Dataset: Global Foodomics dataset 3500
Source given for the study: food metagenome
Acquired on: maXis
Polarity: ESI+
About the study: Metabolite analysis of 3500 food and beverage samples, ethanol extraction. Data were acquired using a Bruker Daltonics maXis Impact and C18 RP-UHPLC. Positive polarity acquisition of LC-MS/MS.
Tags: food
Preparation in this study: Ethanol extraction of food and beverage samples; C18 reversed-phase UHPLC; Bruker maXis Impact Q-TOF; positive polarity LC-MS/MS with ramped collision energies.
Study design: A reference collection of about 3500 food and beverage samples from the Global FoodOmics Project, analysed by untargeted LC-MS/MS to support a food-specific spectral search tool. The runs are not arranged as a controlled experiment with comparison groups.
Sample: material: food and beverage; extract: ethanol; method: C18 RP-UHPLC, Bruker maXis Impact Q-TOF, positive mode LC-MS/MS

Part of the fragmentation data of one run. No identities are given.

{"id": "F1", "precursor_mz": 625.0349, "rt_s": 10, "mzs": [477.9893, 540.0063, 622.0286, 623.0316], "intensities": [4, 11, 100, 18]}

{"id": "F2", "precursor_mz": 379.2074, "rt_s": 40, "mzs": [84.0820, 114.0891, 116.0713, 120.0795, 136.0769, 150.0900, 151.0958, 162.0228, 182.1185, 183.1229, 196.0971, 198.1125, 199.1190, 216.1227, 217.1273, 234.1333, 293.1499, 295.1659, 296.1713, 325.1834, 341.1726, 343.1884], "intensities": [7, 10, 7, 6, 5, 54, 6, 5, 10, 6, 5, 25, 8, 100, 10, 5, 25, 44, 11, 6, 14, 8]}

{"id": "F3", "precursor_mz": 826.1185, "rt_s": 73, "mzs": [188.0705, 189.0764, 203.0527, 205.0966, 622.0289, 623.0323, 644.0067], "intensities": [28, 4, 10, 13, 100, 15, 6]}

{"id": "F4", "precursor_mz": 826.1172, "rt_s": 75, "mzs": [188.0708, 189.0729, 205.0986, 622.0284, 623.0317, 644.0101], "intensities": [30, 5, 13, 100, 14, 5]}

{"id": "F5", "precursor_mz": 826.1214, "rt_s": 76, "mzs": [188.0704, 189.0738, 203.0518, 205.0977, 622.0291, 623.0341], "intensities": [33, 8, 6, 13, 100, 16]}

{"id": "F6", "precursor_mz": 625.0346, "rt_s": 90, "mzs": [477.9892, 540.0062, 622.0289, 623.0318], "intensities": [5, 11, 100, 18]}

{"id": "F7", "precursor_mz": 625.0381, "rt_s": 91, "mzs": [477.9901, 540.0060, 622.0288, 623.0318], "intensities": [4, 11, 100, 18]}

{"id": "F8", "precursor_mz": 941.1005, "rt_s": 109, "mzs": [135.0021, 320.0792, 321.0795, 322.0783, 359.0253, 644.0090], "intensities": [8, 100, 21, 7, 5, 31]}

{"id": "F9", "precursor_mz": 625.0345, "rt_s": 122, "mzs": [477.9896, 540.0059, 622.0286, 623.0318], "intensities": [4, 12, 100, 17]}

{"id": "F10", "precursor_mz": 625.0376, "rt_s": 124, "mzs": [477.9900, 540.0067, 622.0289, 623.0322], "intensities": [4, 12, 100, 17]}

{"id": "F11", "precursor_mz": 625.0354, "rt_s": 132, "mzs": [540.0065, 622.0288, 623.0320], "intensities": [11, 100, 17]}

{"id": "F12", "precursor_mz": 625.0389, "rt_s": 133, "mzs": [540.0064, 622.0288, 623.0318], "intensities": [12, 100, 17]}

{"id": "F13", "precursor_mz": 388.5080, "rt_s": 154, "mzs": [116.0702, 164.1058, 194.1156, 212.1278, 229.1535, 230.1388, 231.1427, 242.1039, 248.1506, 307.1665, 308.1689, 355.1882, 373.1969], "intensities": [12, 17, 7, 13, 5, 100, 6, 7, 7, 31, 5, 25, 6]}

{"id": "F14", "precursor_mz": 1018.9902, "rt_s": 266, "mzs": [201.0878, 213.0878, 284.1226, 300.1180, 413.1668, 414.1678, 484.2099, 500.1980, 544.2125, 613.2495, 615.2459, 676.4145, 677.4153, 744.2942, 747.4476, 815.3249, 818.4896, 886.3652, 918.9450, 1004.5477, 1005.5677, 1018.9904], "intensities": [6, 15, 19, 8, 33, 6, 13, 12, 6, 19, 8, 19, 7, 7, 9, 9, 6, 7, 8, 9, 8, 100]}

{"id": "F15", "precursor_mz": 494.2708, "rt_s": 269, "mzs": [89.0591, 129.1030, 133.0874, 159.0744, 185.1291, 491.7714, 494.2706], "intensities": [12, 5, 4, 4, 4, 6, 100]}

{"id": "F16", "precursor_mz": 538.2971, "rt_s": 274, "mzs": [70.0654, 84.0452, 357.2007, 358.2028, 359.2218, 538.2975], "intensities": [8, 6, 9, 5, 7, 100]}

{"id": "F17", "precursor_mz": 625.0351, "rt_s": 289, "mzs": [477.9900, 540.0063, 622.0286, 623.0314], "intensities": [5, 10, 100, 17]}

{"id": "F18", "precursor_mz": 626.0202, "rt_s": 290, "mzs": [541.0088, 622.0298, 623.0318, 624.0332], "intensities": [12, 11, 100, 18]}

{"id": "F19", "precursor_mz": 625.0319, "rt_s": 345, "mzs": [477.9897, 540.0065, 622.0289, 623.0325], "intensities": [4, 11, 100, 18]}

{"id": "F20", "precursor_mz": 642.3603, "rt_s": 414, "mzs": [220.0358, 339.2890, 340.2934, 341.2936], "intensities": [13, 100, 30, 4]}

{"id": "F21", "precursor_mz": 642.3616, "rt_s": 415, "mzs": [81.0684, 184.0752, 188.0918, 220.0386, 283.0175, 339.2899, 340.2902], "intensities": [4, 5, 7, 15, 7, 100, 27]}

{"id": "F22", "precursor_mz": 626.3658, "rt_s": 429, "mzs": [122.0602, 152.0711, 188.0919, 220.0356, 276.0642, 541.0081, 542.3245, 543.3242, 622.0291, 623.0321, 624.0345], "intensities": [7, 5, 11, 6, 5, 8, 15, 5, 5, 100, 26]}

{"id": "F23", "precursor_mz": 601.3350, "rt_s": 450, "mzs": [155.0097, 184.0737, 185.0757, 341.3058, 342.3091], "intensities": [9, 100, 8, 67, 19]}

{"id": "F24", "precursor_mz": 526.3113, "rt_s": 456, "mzs": [124.9364, 167.9800, 173.0215, 184.0733, 185.9898, 341.3047, 342.3079, 354.3030, 465.2361, 466.2416, 483.2474], "intensities": [5, 35, 6, 75, 4, 44, 10, 6, 100, 31, 6]}

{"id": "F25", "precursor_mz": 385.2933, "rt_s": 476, "mzs": [184.0740, 297.2769, 320.3294, 324.3246, 338.3412, 339.3453, 385.2916], "intensities": [4, 5, 8, 10, 22, 6, 100]}

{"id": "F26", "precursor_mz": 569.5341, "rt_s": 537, "mzs": [99.0637, 113.0585, 113.0771, 140.0692, 145.1074, 181.0816, 193.0836, 197.0772, 211.0935, 223.0940, 235.0848, 283.2610, 295.1525, 311.2964, 317.2547, 551.5215, 566.6227, 567.3894, 567.6277, 569.5347], "intensities": [5, 5, 6, 6, 5, 4, 5, 4, 5, 5, 5, 5, 7, 9, 8, 13, 19, 8, 8, 100]}

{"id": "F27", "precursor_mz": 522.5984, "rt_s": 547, "mzs": [123.0783, 184.0737, 185.0824, 277.1484, 522.5974], "intensities": [5, 17, 5, 4, 100]}

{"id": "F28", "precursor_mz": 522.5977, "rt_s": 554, "mzs": [175.0346, 184.0728, 308.3338, 481.2444, 522.5981], "intensities": [4, 13, 3, 6, 100]}

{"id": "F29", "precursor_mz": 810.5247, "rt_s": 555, "mzs": [146.9824, 184.0737, 627.4606, 628.4644, 629.4680, 751.4544, 752.4514, 810.5234], "intensities": [5, 100, 56, 23, 13, 37, 16, 27]}

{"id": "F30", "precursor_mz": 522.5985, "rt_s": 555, "mzs": [152.1850, 184.0731, 265.1098, 293.1716, 522.5983], "intensities": [5, 10, 3, 4, 100]}

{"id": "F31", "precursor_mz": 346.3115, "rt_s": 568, "mzs": [81.0339, 81.0683, 99.0440, 112.0768, 138.0893, 166.1238, 210.1873, 346.3120], "intensities": [7, 5, 6, 10, 5, 5, 5, 100]}

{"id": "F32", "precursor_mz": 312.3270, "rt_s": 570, "mzs": [236.8786, 312.3268], "intensities": [4, 100]}

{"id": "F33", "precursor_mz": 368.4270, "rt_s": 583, "mzs": [184.8897, 237.1123, 368.4270], "intensities": [11, 5, 100]}

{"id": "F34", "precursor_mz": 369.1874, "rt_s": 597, "mzs": [237.1104, 255.1215, 367.1749], "intensities": [100, 35, 39]}

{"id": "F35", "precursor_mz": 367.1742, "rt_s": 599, "mzs": [123.0429, 165.0523, 184.8909, 225.0726, 237.1119, 365.1602, 365.1924], "intensities": [51, 54, 52, 49, 100, 61, 54]}

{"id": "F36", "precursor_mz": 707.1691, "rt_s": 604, "mzs": [181.0814, 223.0617, 225.0582, 227.0401, 281.0512, 284.8149, 299.0574, 300.0615, 301.0590, 341.0155, 343.0120, 355.0717, 356.0688, 357.0685, 359.0332, 360.0249, 371.1009, 373.1038, 431.0843, 432.0903, 705.5007, 707.1691], "intensities": [1, 1, 1, 1, 1, 1, 2, 1, 2, 1, 2, 4, 3, 3, 2, 1, 1, 1, 2, 1, 1, 100]}

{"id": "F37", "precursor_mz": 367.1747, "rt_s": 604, "mzs": [163.0746, 179.0708, 184.8903, 364.3582, 365.1579, 365.3611], "intensities": [25, 37, 27, 100, 25, 34]}

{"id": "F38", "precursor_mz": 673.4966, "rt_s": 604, "mzs": [123.0421, 184.0735, 239.2377, 284.8228, 335.2232, 336.2186, 337.2353, 360.0255, 391.2475, 575.5013, 577.5189, 671.4902, 673.5000], "intensities": [7, 12, 3, 4, 4, 5, 5, 4, 4, 6, 5, 75, 100]}

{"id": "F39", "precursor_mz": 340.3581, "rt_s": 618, "mzs": [83.0856, 88.0745, 102.0912, 111.0796, 135.1156, 186.1840, 338.3398, 340.3587], "intensities": [7, 4, 3, 4, 5, 4, 5, 100]}

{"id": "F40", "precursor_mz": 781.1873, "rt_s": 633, "mzs": [184.0737, 185.0751, 224.0654, 225.0412, 281.0517, 282.0510, 285.0110, 299.0613, 301.0610, 341.0198, 355.0690, 356.0712, 357.0684, 358.0701, 359.0287, 360.0299, 361.0198, 373.1038, 430.0883, 431.0871, 779.5595, 781.1877], "intensities": [20, 4, 5, 5, 6, 3, 6, 5, 6, 4, 16, 11, 12, 4, 4, 5, 3, 5, 3, 6, 3, 100]}

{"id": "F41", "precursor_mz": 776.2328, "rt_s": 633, "mzs": [184.0735, 185.0788, 223.0632, 224.0665, 225.0443, 267.0032, 281.0511, 285.0099, 297.0846, 299.0634, 341.0174, 355.0711, 356.0747, 357.0712, 359.0293, 361.0261, 371.1014, 372.1098, 429.0898, 430.0850, 758.5733, 774.5608], "intensities": [100, 9, 13, 7, 8, 7, 12, 14, 8, 20, 7, 54, 20, 13, 17, 5, 14, 5, 13, 8, 6, 11]}

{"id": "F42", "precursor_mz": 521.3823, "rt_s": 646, "mzs": [109.1011, 123.0411, 155.1449, 184.0721, 270.3188, 291.1145, 298.3447, 347.1834, 349.2278, 355.2827, 377.2654, 405.2227, 518.3734, 519.2741, 519.3573, 519.4001, 521.3818], "intensities": [18, 17, 21, 18, 25, 20, 25, 18, 18, 42, 37, 19, 17, 36, 46, 27, 100]}

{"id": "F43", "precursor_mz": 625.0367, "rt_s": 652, "mzs": [477.9899, 540.0058, 622.0287, 623.0316], "intensities": [4, 11, 100, 17]}

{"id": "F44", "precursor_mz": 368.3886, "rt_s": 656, "mzs": [102.0895, 123.0834, 179.0683, 179.1108, 183.0631, 223.0943, 368.3878], "intensities": [4, 3, 3, 4, 3, 4, 100]}

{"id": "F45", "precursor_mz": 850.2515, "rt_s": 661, "mzs": [149.0460, 223.0636, 267.0031, 281.0522, 282.0533, 285.0107, 299.0612, 300.0625, 341.0207, 355.0695, 356.0722, 357.0707, 359.0277, 360.0313, 361.0305, 371.1012, 372.0990, 373.0941, 415.0380, 429.0931, 430.0862, 445.1229], "intensities": [9, 29, 9, 15, 6, 22, 30, 10, 18, 100, 33, 26, 36, 7, 7, 36, 9, 11, 10, 25, 10, 10]}

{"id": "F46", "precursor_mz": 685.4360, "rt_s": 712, "mzs": [685.4354], "intensities": [100]}

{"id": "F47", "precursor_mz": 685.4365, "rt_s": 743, "mzs": [123.0407, 137.0573, 153.0531, 181.0820, 191.0289, 195.0934, 197.0780, 237.1097, 251.0940, 253.0999, 255.1128, 263.1276, 267.1208, 295.1479, 327.1469, 329.1482, 352.1891, 423.2530, 683.3406, 683.4175, 685.4337], "intensities": [3, 4, 4, 6, 3, 3, 5, 5, 3, 4, 5, 3, 3, 4, 3, 4, 3, 3, 6, 9, 100]}

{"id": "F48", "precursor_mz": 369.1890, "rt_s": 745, "mzs": [123.0421, 123.0786, 165.0544, 179.0717, 181.0821, 197.0776, 209.0772, 237.1124, 238.1155, 281.1377, 309.1708, 315.1941, 367.1669, 367.2400, 369.1944], "intensities": [61, 35, 24, 33, 43, 27, 48, 100, 22, 24, 37, 31, 26, 21, 22]}

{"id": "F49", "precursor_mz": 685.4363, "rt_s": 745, "mzs": [90.9793, 137.0566, 197.0785, 205.0428, 223.0920, 237.1134, 255.1223, 279.1163, 309.1355, 329.1551, 682.3853, 683.3455, 683.4333, 683.5768, 683.6223, 685.4366], "intensities": [5, 4, 4, 4, 6, 5, 4, 4, 4, 4, 4, 4, 9, 4, 6, 100]}

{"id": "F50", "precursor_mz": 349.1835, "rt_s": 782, "mzs": [291.1593, 293.1348, 347.1703, 349.1840], "intensities": [6, 13, 14, 100]}

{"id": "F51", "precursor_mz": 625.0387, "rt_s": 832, "mzs": [477.9897, 540.0062, 622.0289, 623.0314], "intensities": [4, 12, 100, 17]}

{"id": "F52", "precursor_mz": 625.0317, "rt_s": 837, "mzs": [477.9900, 540.0063, 622.0287, 623.0318], "intensities": [4, 11, 100, 18]}

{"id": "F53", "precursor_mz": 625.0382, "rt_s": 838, "mzs": [477.9895, 540.0061, 622.0287, 623.0315], "intensities": [4, 12, 100, 17]}
